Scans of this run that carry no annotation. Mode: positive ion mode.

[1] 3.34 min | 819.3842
ProductMz:
70.0643 86.0961 115.0868 129.0999 155.0802 226.0840 226.1165 244.0900 244.1264 252.1310 266.1138 283.1396 359.1156 380.1984 380.2235 381.1779 426.1962 458.2311 555.2390 653.2381 670.2607 730.3752
abundance:
0.60 0.39 0.49 0.47 0.49 0.27 1.00 0.46 0.38 0.30 0.33 0.59 0.32 0.25 0.40 0.32 0.52 0.50 0.37 0.29 0.36 0.33

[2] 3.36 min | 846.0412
ProductMz:
86.0961 129.1020 232.1385 244.0909 266.1492 365.6942 381.1750 422.2340 426.1953 458.2320 555.2377 563.8087 607.3236 643.3508 670.2645 730.3776 731.3788 807.7095 813.0457 813.3754 813.7128 843.4636
abundance:
0.32 0.26 0.26 0.33 0.25 0.34 0.42 0.25 0.44 1.00 0.61 0.41 0.25 0.32 0.38 0.53 0.27 0.27 0.27 0.32 0.31 0.29

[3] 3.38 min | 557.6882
ProductMz:
84.0805 86.0967 120.0807 121.0825 129.1022 132.1018 167.0461 240.0959 240.1317 254.0761 268.0915 279.1690 296.0872 336.6535 383.1182 416.1984 425.1261 459.7126 460.2140 508.6981 509.2042 512.1602
abundance:
0.11 0.17 1.00 0.13 0.57 0.31 0.19 0.08 0.22 0.17 0.24 0.19 0.20 0.12 0.19 0.14 0.15 0.18 0.09 0.11 0.11 0.13

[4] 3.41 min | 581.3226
ProductMz:
70.0645 84.0446 110.0714 115.0860 129.1000 136.0754 195.1111 197.1037 247.1659 261.1627 266.1493 279.1325 280.1381 295.6875 309.6903 310.1853 327.2146 328.2181 358.2126 363.2089 406.7332 424.2658
abundance:
0.27 0.09 0.37 0.09 0.09 0.16 0.08 0.11 0.08 0.43 0.12 1.00 0.29 0.15 0.39 0.12 0.40 0.09 0.19 0.09 0.10 0.11

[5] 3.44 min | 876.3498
ProductMz:
70.0647 86.0961 157.0969 185.0915 219.1327 228.1337 244.0918 244.1286 311.1708 316.1855 317.1891 339.1635 359.1190 403.2167 404.2203 408.1861 453.2088 582.2495 583.2501 680.2481 697.2752 796.3414
abundance:
0.07 0.05 0.10 0.23 0.14 0.05 0.07 0.08 0.08 1.00 0.18 0.09 0.06 0.27 0.05 0.06 0.09 0.15 0.06 0.06 0.12 0.07

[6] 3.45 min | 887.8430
ProductMz:
70.0647 86.0960 101.0711 127.0858 147.0754 155.0821 157.0975 185.0915 195.1128 219.1331 226.1184 240.0956 244.1283 283.1383 316.1852 317.1884 339.1664 380.1909 403.2166 453.2078 582.2522 697.2738
abundance:
0.13 0.09 0.09 0.10 0.10 0.14 0.12 0.28 0.08 0.14 0.13 0.09 0.38 0.10 1.00 0.15 0.10 0.09 0.25 0.09 0.11 0.09

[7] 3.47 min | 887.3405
ProductMz:
70.0651 84.0438 101.0704 110.0707 126.0542 127.0863 147.0761 155.0804 157.0966 183.1492 185.0920 186.0872 195.1126 211.1430 226.1180 240.0971 244.1284 257.1228 283.1396 316.1858 380.1945 403.2170
abundance:
0.30 0.29 0.22 0.22 0.18 0.35 0.21 0.48 0.22 0.17 0.37 0.22 0.22 0.19 0.35 0.25 0.99 0.21 0.18 1.00 0.18 0.28

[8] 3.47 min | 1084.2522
ProductMz:
70.0648 86.0960 101.0708 127.0860 147.0758 155.0805 211.1440 226.1180 244.1282 283.1384 331.1604 339.1624 380.2285 453.2070 582.2467 697.2771 740.3782 748.7159 749.0522 749.3830 796.3469 1010.5216
abundance:
0.15 0.12 0.12 0.12 0.16 0.14 0.11 0.22 1.00 0.25 0.11 0.12 0.13 0.14 0.20 0.17 0.11 0.26 0.25 0.21 0.12 0.13

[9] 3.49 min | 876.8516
ProductMz:
70.0650 84.0433 101.0703 110.0711 126.0543 127.0854 129.0655 129.1015 147.0762 155.0811 185.0918 195.1128 211.1431 226.1174 240.0965 244.1282 266.1130 283.1396 283.1745 316.1852 380.2262 623.3484
abundance:
0.42 0.27 0.35 0.23 0.27 0.27 0.22 0.21 0.23 0.42 0.31 0.21 0.25 0.36 0.22 1.00 0.18 0.30 0.18 0.92 0.23 0.21

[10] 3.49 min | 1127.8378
ProductMz:
70.0652 126.0542 127.0857 147.0758 155.0800 183.1496 186.0876 195.1122 226.1185 240.0983 244.1292 245.1316 257.1225 283.1372 310.2115 380.2280 455.1763 582.2479 583.2463 646.3200 646.8228 699.2446
abundance:
0.18 0.17 0.20 0.12 0.20 0.12 0.12 0.11 0.29 0.12 1.00 0.11 0.15 0.18 0.16 0.13 0.13 0.15 0.11 0.33 0.26 0.12

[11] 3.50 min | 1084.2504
ProductMz:
70.0642 86.0971 101.0712 126.0559 155.0811 183.1501 211.1447 226.1189 244.1281 245.1320 283.1409 310.2103 380.2291 453.2071 455.1833 526.2973 582.2465 623.3487 697.2731 720.3963 740.3810 749.0485
abundance:
0.27 0.21 0.22 0.25 0.29 0.21 0.18 0.40 1.00 0.20 0.28 0.22 0.27 0.19 0.16 0.22 0.20 0.23 0.17 0.21 0.20 0.20

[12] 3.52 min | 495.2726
ProductMz:
70.0656 72.0799 86.0959 110.0708 120.0798 126.0548 128.1064 129.1038 136.0751 173.1276 174.1295 185.1022 195.1120 201.1232 212.1390 233.1633 237.1351 254.1611 293.1583 373.2379 384.2022 401.2255
abundance:
0.07 0.06 0.28 0.14 0.22 0.08 0.11 0.06 0.12 1.00 0.07 0.09 0.13 0.09 0.06 0.07 0.21 0.29 0.08 0.07 0.10 0.10

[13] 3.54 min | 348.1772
ProductMz:
70.0646 86.0970 102.0536 103.0534 110.0713 112.0857 115.0834 120.0803 121.0852 140.0806 157.1091 172.1112 175.1210 181.0939 199.1067 227.1028 241.1297 242.1293 258.1552 269.1272 286.1509 287.1506
abundance:
0.41 0.10 0.09 0.14 0.22 0.39 0.13 0.79 0.09 0.12 0.14 0.07 0.12 0.13 0.18 0.16 0.48 0.16 0.61 0.08 1.00 0.16

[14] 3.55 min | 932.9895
ProductMz:
70.0644 101.0702 126.0547 127.0863 155.0812 211.1443 226.1183 240.0955 244.0942 244.1283 257.1237 283.1379 310.2108 323.1716 438.2337 501.2711 583.2397 710.3447 779.0756 779.4100 779.7440 932.9889
abundance:
0.11 0.11 0.10 0.13 0.19 0.10 0.20 0.09 0.09 0.49 0.09 0.10 0.12 0.10 0.13 0.13 0.09 0.16 0.09 0.12 0.08 1.00

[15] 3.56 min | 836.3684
ProductMz:
70.0646 84.0440 101.0704 110.0708 126.0546 127.0857 155.0808 183.1486 186.0870 195.1121 211.1434 226.1182 240.0977 257.1231 283.1400 310.2112 437.2418 501.2695 501.7698 508.2831 605.3361 779.4118
abundance:
0.83 0.63 0.71 0.54 0.62 0.80 1.00 0.50 0.48 0.50 0.63 0.95 0.77 0.51 0.48 0.43 0.47 0.85 0.53 0.57 0.43 0.58

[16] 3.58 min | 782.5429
ProductMz:
70.0648 84.0436 101.0708 110.0710 126.0541 127.0861 129.0651 155.0810 183.1488 186.0874 195.1132 211.1433 226.1175 240.0983 243.1077 257.1245 283.1398 310.2115 323.1715 437.2411 501.2706 508.2816
abundance:
0.91 0.75 0.87 0.72 0.57 0.76 0.50 1.00 0.56 0.58 0.44 0.59 0.95 0.70 0.41 0.43 0.58 0.43 0.48 0.47 0.70 0.54

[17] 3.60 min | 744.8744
ProductMz:
70.0648 84.0439 86.0960 101.0705 110.0706 126.0545 127.0860 129.0657 155.0816 183.1490 186.0872 195.1124 211.1429 226.1181 240.0973 243.1078 266.1123 283.1391 323.1694 437.2406 501.2704 501.7713
abundance:
1.00 0.85 0.50 0.68 0.82 0.51 0.64 0.45 0.78 0.56 0.41 0.47 0.61 1.00 0.63 0.42 0.39 0.60 0.41 0.49 0.67 0.38

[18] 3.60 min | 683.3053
ProductMz:
101.0699 120.0806 136.0751 137.0786 166.0858 181.0970 198.1247 207.1128 226.1185 237.1223 267.1333 270.1089 292.1284 293.1310 337.1502 339.1287 357.1408 375.1628 389.1831 420.1840 517.2382 645.2988
abundance:
0.08 0.40 1.00 0.14 0.27 0.29 0.09 0.13 0.43 0.13 0.21 0.09 0.54 0.08 0.09 0.08 0.11 0.08 0.17 0.12 0.17 0.12

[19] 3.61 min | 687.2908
ProductMz:
70.0636 101.0714 120.0797 136.0754 137.0789 157.0604 166.0863 173.0904 181.0963 183.0744 201.0851 207.1127 226.1182 267.1327 270.1082 292.1262 313.1559 321.1204 339.1263 357.1386 389.1779 476.2131
abundance:
0.11 0.15 0.64 1.00 0.23 0.14 0.15 0.17 0.21 0.14 0.14 0.19 0.37 0.14 0.21 0.13 0.20 0.14 0.20 0.20 0.12 0.13

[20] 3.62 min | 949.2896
ProductMz:
70.0650 84.0437 101.0713 126.0542 127.0858 155.0805 183.1489 186.0863 211.1440 226.1183 240.0975 257.1225 283.1378 297.1195 310.2107 437.2430 501.2713 508.2804 583.2314 779.0685 779.4078 779.7465
abundance:
0.54 0.44 0.37 0.39 0.78 1.00 0.40 0.36 0.70 0.68 0.53 0.45 0.50 0.39 0.56 0.42 0.67 0.41 0.39 0.53 0.77 0.50

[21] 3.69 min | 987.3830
ProductMz:
86.0959 203.1393 339.1657 453.2070 500.3044 582.2509 590.2599 697.2715 828.3229 837.3325 893.8719 894.3710 929.8810 938.3945 938.8967 939.3949 939.8982 941.4009 941.9022 942.4061 942.8986 987.3831
abundance:
0.17 0.17 0.11 0.13 0.25 0.15 0.10 0.13 0.10 0.10 0.15 0.11 0.13 1.00 0.78 0.52 0.18 0.87 0.60 0.27 0.13 0.74

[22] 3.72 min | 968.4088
ProductMz:
86.0958 157.0961 167.0809 185.0905 203.1380 244.0912 254.1147 280.1633 298.1754 311.1698 339.1635 367.1969 411.2561 453.2094 500.3073 501.3085 582.2505 583.2469 587.3393 697.2759 698.2698 796.3440
abundance:
0.54 0.20 0.53 0.27 1.00 0.28 0.29 0.39 0.46 0.19 0.31 0.23 0.25 0.34 0.81 0.21 0.60 0.29 0.22 0.44 0.22 0.27

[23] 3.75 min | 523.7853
ProductMz:
70.0643 110.0710 116.0697 120.0795 126.0548 136.0752 143.1173 167.1169 171.1127 195.1124 226.1176 227.1023 292.1664 309.1916 323.1683 341.1814 389.2174 420.2239 438.2330 439.2358 512.2830 517.2747
abundance:
0.22 0.32 0.36 0.95 0.22 1.00 0.52 0.19 0.22 0.35 0.34 0.14 0.13 0.14 0.21 0.19 0.15 0.20 0.42 0.23 0.11 0.14

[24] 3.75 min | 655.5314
ProductMz:
87.0555 91.0541 110.0710 119.0487 133.0605 136.0751 137.0788 202.0855 202.1078 231.0611 247.1315 248.0869 249.1586 251.1008 258.0972 259.1043 275.1243 279.0971 466.2181 466.7172 588.2737 588.7733
abundance:
0.05 0.05 0.21 0.05 0.13 1.00 0.12 0.04 0.06 0.13 0.04 0.11 0.06 0.06 0.08 0.04 0.10 0.05 0.06 0.04 0.06 0.05

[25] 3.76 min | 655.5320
ProductMz:
86.0968 87.0541 91.0537 110.0707 119.0485 133.0602 136.0752 137.0781 202.0816 213.0502 217.1333 231.0601 248.0873 249.1611 251.1021 258.0986 259.1023 275.1236 279.0961 466.2158 588.2789 588.7756
abundance:
0.04 0.04 0.07 0.17 0.08 0.20 1.00 0.09 0.05 0.05 0.05 0.07 0.12 0.05 0.06 0.08 0.05 0.14 0.05 0.06 0.06 0.06

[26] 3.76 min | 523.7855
ProductMz:
70.0646 86.0977 91.0544 110.0702 116.0704 120.0798 121.0842 126.0541 136.0756 143.1173 167.1169 171.1134 195.1124 226.1183 227.1028 258.0990 323.1721 341.1803 389.2172 438.2310 439.2332 517.2775
abundance:
0.15 0.11 0.12 0.26 0.30 1.00 0.14 0.23 0.87 0.41 0.13 0.13 0.32 0.24 0.15 0.13 0.18 0.14 0.13 0.41 0.23 0.15

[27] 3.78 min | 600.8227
ProductMz:
70.0647 86.0958 110.0701 116.0713 119.0474 129.1019 133.0606 136.0753 137.0790 155.0805 195.1130 212.1053 226.1173 231.0614 239.1152 267.1109 285.1546 297.1914 333.6835 444.2583 535.2865 569.3104
abundance:
0.12 0.09 0.23 0.12 0.07 0.08 0.14 1.00 0.09 0.13 0.08 0.08 0.10 0.10 0.10 0.11 0.10 0.10 0.14 0.09 0.09 0.14

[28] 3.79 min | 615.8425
ProductMz:
84.0440 86.0960 110.0711 130.0495 131.0522 136.0753 147.0762 148.0788 173.1280 174.1329 201.1230 212.1381 237.1348 254.1591 260.1606 356.2057 377.2007 384.2038 454.2756 455.2796 573.3478 601.3466
abundance:
0.07 0.23 0.06 0.74 0.06 0.15 0.98 0.08 1.00 0.09 0.21 0.06 0.21 0.13 0.23 0.07 0.06 0.13 0.13 0.06 0.07 0.06

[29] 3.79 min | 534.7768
ProductMz:
70.0636 110.0709 116.0688 120.0803 121.0834 126.0545 129.1002 136.0747 143.1176 144.1211 171.1131 195.1125 217.1341 226.1172 312.1659 327.6622 341.1776 376.1928 376.6894 415.2291 438.2346 460.2130
abundance:
0.11 0.21 0.20 1.00 0.12 0.15 0.10 0.23 0.84 0.12 0.22 0.18 0.13 0.10 0.15 0.12 0.12 0.18 0.11 0.10 0.09 0.11

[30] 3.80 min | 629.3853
ProductMz:
70.0658 86.0964 110.0705 119.0492 120.0804 133.0600 136.0752 137.0781 166.0611 189.0877 202.0824 229.1542 231.0600 248.0877 257.1404 268.1083 284.1593 285.1333 302.1699 401.2379 414.1753 626.8327
abundance:
0.06 0.06 0.13 0.06 0.07 0.12 1.00 0.08 0.06 0.06 0.06 0.22 0.05 0.07 0.05 0.08 0.22 0.14 0.12 0.05 0.06 0.07

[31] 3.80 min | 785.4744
ProductMz:
86.0968 119.0493 133.0596 136.0753 137.0768 213.0492 230.0779 231.0619 248.0878 249.1602 270.1440 279.0968 286.1754 288.1514 373.2456 377.6842 383.2268 393.1374 401.2392 411.1500 500.3051 657.3063
abundance:
0.07 0.07 0.23 1.00 0.08 0.07 0.09 0.20 0.33 0.06 0.10 0.11 0.27 0.06 0.06 0.06 0.08 0.07 0.12 0.10 0.14 0.13

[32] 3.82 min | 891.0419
ProductMz:
86.0962 120.0808 171.0753 199.0704 232.1398 268.0922 337.1132 355.1236 365.6954 401.1292 458.2332 459.2385 478.7796 581.1816 643.3470 730.3802 731.3849 843.4676 852.0466 852.3786 879.9498 891.0421
abundance:
0.29 0.44 0.23 0.31 0.32 0.27 0.34 0.31 0.37 0.32 1.00 0.25 0.23 0.27 0.40 0.94 0.40 0.48 0.24 0.25 0.25 0.42

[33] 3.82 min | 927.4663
ProductMz:
70.0649 115.0869 116.0695 136.0755 183.1493 198.1231 226.1182 227.1024 227.1192 244.1283 324.1536 341.1814 342.1836 355.1595 374.2076 504.2438 565.2958 758.3745 758.8778 856.4344 856.9397 857.4372
abundance:
0.09 0.08 0.15 0.20 0.07 0.15 1.00 0.12 0.11 0.09 0.15 0.92 0.14 0.16 0.06 0.12 0.06 0.09 0.08 0.17 0.19 0.11

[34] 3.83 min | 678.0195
ProductMz:
70.0656 84.0802 86.0975 110.0714 120.0791 129.1015 133.0603 136.0749 137.0803 153.0628 155.0878 173.0928 173.1292 196.0719 213.0521 231.0600 233.0880 245.1248 248.0888 249.1564 458.2315 588.2739
abundance:
0.06 0.09 0.12 0.22 0.13 0.14 0.12 1.00 0.08 0.06 0.09 0.07 0.06 0.08 0.08 0.09 0.07 0.07 0.11 0.10 0.20 0.08

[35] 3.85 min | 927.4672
ProductMz:
70.0642 101.0723 115.0864 116.0691 120.0779 127.0851 129.1020 136.0742 198.1254 226.1181 227.1174 244.1304 316.1057 324.1541 341.1810 342.1832 355.1584 358.1133 758.3608 856.4337 856.9337 857.4404
abundance:
0.09 0.10 0.14 0.16 0.08 0.08 0.13 0.23 0.16 0.77 0.15 0.09 0.08 0.13 1.00 0.17 0.23 0.07 0.08 0.21 0.17 0.08

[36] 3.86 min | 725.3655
ProductMz:
70.0650 86.0966 87.0553 101.0707 110.0710 127.0508 127.0870 129.1000 133.0617 136.0751 137.0783 186.0906 212.1032 226.1168 233.0934 247.1299 248.0894 278.1146 279.0972 385.2543 422.1666 564.2901
abundance:
0.08 0.15 0.08 0.10 0.16 0.06 0.07 0.07 0.15 1.00 0.15 0.07 0.09 0.09 0.07 0.08 0.17 0.07 0.08 0.12 0.06 0.07

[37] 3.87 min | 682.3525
ProductMz:
116.0698 155.0813 195.1124 226.1173 240.1707 297.1918 323.1684 341.1802 366.6879 415.2169 420.2206 438.2327 460.2551 488.2477 517.2719 535.2864 607.3216 614.3276 615.3269 632.3365 635.3168 636.3229
abundance:
0.88 0.51 0.37 1.00 0.40 0.53 0.56 0.41 0.72 0.58 0.43 0.93 0.60 0.52 0.42 0.71 0.38 0.61 0.40 0.61 0.87 0.41

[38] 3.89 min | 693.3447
ProductMz:
70.0644 116.0704 129.1014 136.0752 155.0804 226.1182 240.1725 268.1664 297.1931 377.6815 412.2066 426.2028 426.7076 438.2335 460.2199 460.2553 474.7314 475.2309 523.2587 535.2867 635.3143 636.3130
abundance:
0.15 0.25 0.17 1.00 0.23 0.20 0.14 0.19 0.14 0.15 0.14 0.39 0.20 0.18 0.14 0.15 0.35 0.15 0.15 0.14 0.15 0.26

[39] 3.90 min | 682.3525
ProductMz:
70.0652 116.0707 155.0804 195.1126 226.1179 297.1908 323.1704 366.6891 367.1898 415.2174 420.2216 438.2339 460.2546 488.2494 517.2750 535.2860 607.3223 614.3275 632.3347 635.3141 679.0131 679.3460
abundance:
0.49 0.90 0.42 0.45 1.00 0.48 0.73 0.64 0.34 0.41 0.45 0.87 0.42 0.43 0.38 0.60 0.38 0.47 0.44 1.00 0.41 0.47

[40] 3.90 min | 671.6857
ProductMz:
70.0653 115.0867 120.0801 126.0558 136.0745 166.0864 183.1499 195.1096 212.1398 226.1186 263.1384 264.1417 295.1763 323.1704 434.2761 448.2266 496.7578 573.7882 574.2936 585.3039 664.8593 665.3644
abundance:
0.27 0.07 0.06 0.08 0.21 0.07 0.07 0.06 0.16 0.08 1.00 0.20 0.13 0.25 0.08 0.07 0.09 0.21 0.14 0.09 0.23 0.17

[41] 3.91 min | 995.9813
ProductMz:
136.0751 183.1491 211.1427 226.1183 283.1285 292.1285 355.1599 389.1801 411.1854 420.1880 517.2397 614.2910 645.3014 758.3729 758.8724 759.3824 842.9426 856.4323 856.9366 857.4380 927.4176 970.4793
abundance:
1.00 0.19 0.18 0.62 0.43 0.23 0.53 0.70 0.17 0.16 0.24 0.41 0.17 0.22 0.28 0.19 0.18 0.60 0.58 0.33 0.24 0.16

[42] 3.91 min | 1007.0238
ProductMz:
70.0654 126.0546 129.1010 136.0770 138.0554 179.0320 186.0747 204.0864 226.1175 244.1302 263.1364 268.1364 274.0930 316.1020 358.1100 585.2988 586.3035 758.3770 1004.9745 1005.2205 1005.4672 1007.0250
abundance:
0.02 0.02 0.02 0.05 0.02 0.03 0.02 0.03 0.02 0.02 0.04 0.02 0.02 0.03 0.03 0.07 0.03 0.02 0.04 0.09 0.11 1.00

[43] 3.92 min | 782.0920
ProductMz:
116.0707 126.0550 136.0751 195.1127 226.1173 261.1629 309.6887 310.1897 323.1720 327.2136 341.1806 358.2150 406.7419 415.2217 420.2225 438.2310 535.2821 614.3257 632.3372 729.3893 732.3718 734.9048
abundance:
0.52 0.29 0.29 0.32 0.55 0.68 1.00 0.32 0.47 0.27 0.33 0.78 0.26 0.27 0.31 0.65 0.52 0.47 0.33 0.42 0.27 0.27

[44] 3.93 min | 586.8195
ProductMz:
70.0648 110.0710 116.0703 120.0804 126.0542 129.1035 136.0753 155.0835 195.1137 197.1018 214.1304 226.1203 233.1286 247.1637 261.1626 299.2184 309.6867 310.1893 327.2118 424.2640 438.2328 439.2407
abundance:
0.31 0.22 0.21 0.50 0.34 0.24 1.00 0.25 0.28 0.25 0.23 0.27 0.18 0.18 0.43 0.23 0.49 0.19 0.79 0.26 0.32 0.18

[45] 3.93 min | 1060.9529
ProductMz:
133.0597 136.0754 186.0768 204.0854 248.0872 277.1546 279.0982 286.1524 358.1145 392.1814 393.1374 411.1499 433.2173 524.2297 677.3394 798.8406 799.3440 799.8454 840.4012 841.3913 1012.4411 1060.9523
abundance:
0.28 1.00 0.17 0.19 0.58 0.17 0.53 0.19 0.19 0.23 0.18 0.85 0.45 0.26 0.30 0.32 0.23 0.26 0.32 0.18 0.22 0.44

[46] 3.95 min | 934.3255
ProductMz:
86.0963 120.0803 121.0835 171.0764 199.0708 233.1635 261.1583 279.1699 280.1733 355.1232 392.2524 501.2668 671.7048 698.2643 729.6996 786.2368 819.7900 876.3261 876.8298 885.3361 885.8398 934.3242
abundance:
0.14 0.77 0.09 0.05 0.06 0.09 0.06 1.00 0.15 0.05 0.05 0.07 0.06 0.07 0.06 0.06 0.07 0.07 0.05 0.11 0.08 0.26

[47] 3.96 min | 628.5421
ProductMz:
70.0652 84.0442 86.0964 102.0550 103.0547 110.0695 120.0804 121.0824 126.0536 132.1017 136.0750 171.0760 181.0620 195.1154 226.1185 233.1315 279.1703 285.1330 338.1978 338.7008 386.7265 453.2909
abundance:
0.05 0.06 0.24 0.11 0.07 0.08 1.00 0.11 0.08 0.14 0.38 0.06 0.06 0.06 0.08 0.07 0.14 0.06 0.07 0.07 0.08 0.06

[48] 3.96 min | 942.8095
ProductMz:
120.0808 279.1695 835.3290 835.8260 836.3312 838.3322 838.8327 847.3414 847.8406 884.3151 884.8143 885.3194 887.3232 887.8259 893.3212 896.3300 896.8263 933.3059 933.8007 936.3123 936.8110 942.8066
abundance:
1.00 0.96 0.41 0.20 0.23 0.35 0.20 0.27 0.27 0.38 0.33 0.23 0.47 0.32 0.27 0.26 0.21 0.23 0.22 0.38 0.25 0.33

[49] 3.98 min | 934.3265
ProductMz:
86.0966 120.0808 121.0848 132.1013 199.0711 217.0834 233.1631 279.1693 280.1727 501.2665 671.7039 698.2627 729.6995 781.2507 819.7982 868.7775 876.3293 876.8376 885.3391 885.8372 886.3299 934.3237
abundance:
0.19 0.79 0.09 0.06 0.11 0.08 0.09 1.00 0.12 0.07 0.06 0.06 0.09 0.07 0.06 0.06 0.06 0.06 0.07 0.10 0.06 0.20

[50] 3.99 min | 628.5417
ProductMz:
70.0636 86.0956 91.0537 110.0712 119.0483 120.0811 121.0845 126.0554 129.1016 132.1020 133.0594 136.0758 212.1120 231.0616 249.1597 267.1067 268.1037 277.1532 279.1699 338.1997 414.1812 435.2488
abundance:
0.09 0.22 0.11 0.31 0.10 1.00 0.09 0.09 0.10 0.15 0.10 0.96 0.07 0.15 0.10 0.08 0.12 0.08 0.12 0.08 0.10 0.08

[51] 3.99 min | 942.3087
ProductMz:
120.0807 136.0767 201.1241 204.0849 279.1697 639.7022 835.3278 835.8253 836.3247 838.3331 844.8234 847.3389 847.8458 884.3198 884.8124 887.3202 887.8285 893.8130 896.8228 933.2940 936.3110 942.2972
abundance:
1.00 0.15 0.15 0.15 0.63 0.18 0.20 0.21 0.15 0.18 0.16 0.40 0.18 0.36 0.25 0.21 0.20 0.20 0.23 0.15 0.31 0.23

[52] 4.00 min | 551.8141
ProductMz:
72.0814 84.0828 86.0949 87.0541 110.0724 119.0492 120.0546 120.0788 132.1011 133.0627 136.0749 137.0804 173.1269 201.1223 217.1339 219.1339 231.0609 231.1264 237.1323 250.1185 285.1328 322.1423
abundance:
0.05 0.05 0.14 0.05 0.35 0.12 0.05 0.08 0.06 0.05 1.00 0.06 0.15 0.05 0.06 0.11 0.07 0.05 0.05 0.06 0.06 0.05

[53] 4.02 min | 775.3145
ProductMz:
86.0957 103.0548 120.0806 121.0842 132.1020 136.0740 175.0692 199.0721 233.1648 279.1697 280.1723 286.1011 327.1307 419.1414 456.1711 490.2105 518.2099 525.1864 554.1502 623.1668 715.2806 716.2896
abundance:
0.11 0.04 1.00 0.07 0.08 0.04 0.05 0.04 0.08 0.54 0.10 0.04 0.05 0.08 0.04 0.05 0.10 0.03 0.04 0.04 0.04 0.04

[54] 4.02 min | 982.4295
ProductMz:
86.0957 136.0757 183.1495 185.1643 211.1448 213.1588 219.1334 245.0770 310.2120 311.2156 318.2017 340.1502 360.1010 423.2957 455.1758 528.3365 529.3398 541.2209 584.2173 699.2457 700.2487 798.3104
abundance:
0.22 0.12 0.25 0.16 0.53 0.24 0.62 0.19 0.69 0.13 0.11 0.14 0.16 0.30 0.33 1.00 0.29 0.17 0.20 0.35 0.13 0.24

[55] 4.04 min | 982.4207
ProductMz:
86.0961 136.0751 183.1485 185.1644 211.1437 213.1601 219.1337 245.0766 310.2116 311.2136 340.1508 360.1024 423.2953 455.1755 528.3366 529.3397 541.2242 584.2188 639.1995 699.2465 700.2438 798.3147
abundance:
0.29 0.16 0.35 0.18 0.61 0.20 0.86 0.24 0.71 0.16 0.14 0.19 0.27 0.43 1.00 0.30 0.19 0.22 0.16 0.44 0.14 0.25

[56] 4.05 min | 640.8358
ProductMz:
70.0649 84.0794 110.0713 129.1019 136.0746 188.1078 212.1361 226.1192 233.1274 252.1314 263.1384 264.1425 295.1748 323.1679 397.2104 434.2732 436.2573 462.2732 505.3132 533.3049 585.3021 586.3040
abundance:
0.15 0.05 0.12 0.07 0.19 0.06 0.09 0.09 0.07 0.06 1.00 0.12 0.08 0.16 0.05 0.07 0.07 0.07 0.08 0.20 0.09 0.05

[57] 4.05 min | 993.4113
ProductMz:
86.0964 136.0757 183.1494 185.1667 204.0857 211.1438 213.1608 219.1344 245.0748 282.2180 310.2120 311.2171 318.2022 360.1041 423.2946 455.1751 528.3389 529.3411 550.3223 699.2411 778.2763 884.3495
abundance:
0.21 0.33 0.42 0.26 0.19 0.85 0.31 0.74 0.18 0.25 0.98 0.20 0.21 0.16 0.41 0.26 1.00 0.33 0.29 0.22 0.18 0.23

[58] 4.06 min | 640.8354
ProductMz:
70.0657 110.0720 115.0845 120.0802 126.0555 129.1014 136.0750 137.0755 155.0831 188.1074 212.1387 226.1176 233.1277 252.1313 263.1384 264.1414 295.1743 323.1718 365.2161 505.3126 533.3112 585.2980
abundance:
0.28 0.12 0.09 0.08 0.12 0.09 0.31 0.07 0.09 0.08 0.11 0.16 0.16 0.10 1.00 0.20 0.07 0.20 0.08 0.15 0.16 0.11

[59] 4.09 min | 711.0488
ProductMz:
70.0648 86.0963 110.0715 116.0704 120.0806 126.0542 136.0750 195.1120 211.1420 212.1029 226.1185 363.2019 420.2228 438.2340 439.2328 460.2536 535.2859 536.2854 557.3053 614.3286 632.3368 670.3905
abundance:
0.29 0.34 0.29 0.79 0.47 0.53 1.00 0.58 0.32 0.38 0.47 0.30 0.36 0.84 0.36 0.38 0.79 0.30 0.31 0.32 0.46 0.40

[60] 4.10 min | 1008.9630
ProductMz:
70.0648 101.0709 116.0701 129.1013 136.0750 183.1496 198.1228 211.1438 217.1371 226.1183 227.1045 244.1291 324.1539 341.1806 342.1834 355.1613 356.1626 389.1824 504.2424 565.2977 728.3595 923.4042
abundance:
0.10 0.13 0.15 0.16 0.20 0.10 0.13 0.10 0.29 1.00 0.15 0.13 0.11 0.72 0.11 0.32 0.09 0.10 0.11 0.10 0.19 0.11

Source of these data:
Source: Homo sapiens
Mass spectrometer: maXis
Method: Vials
Material: saliva
Extract: methanol
Time: time point 4
Dataset: SEED - Saliva Metabolomics
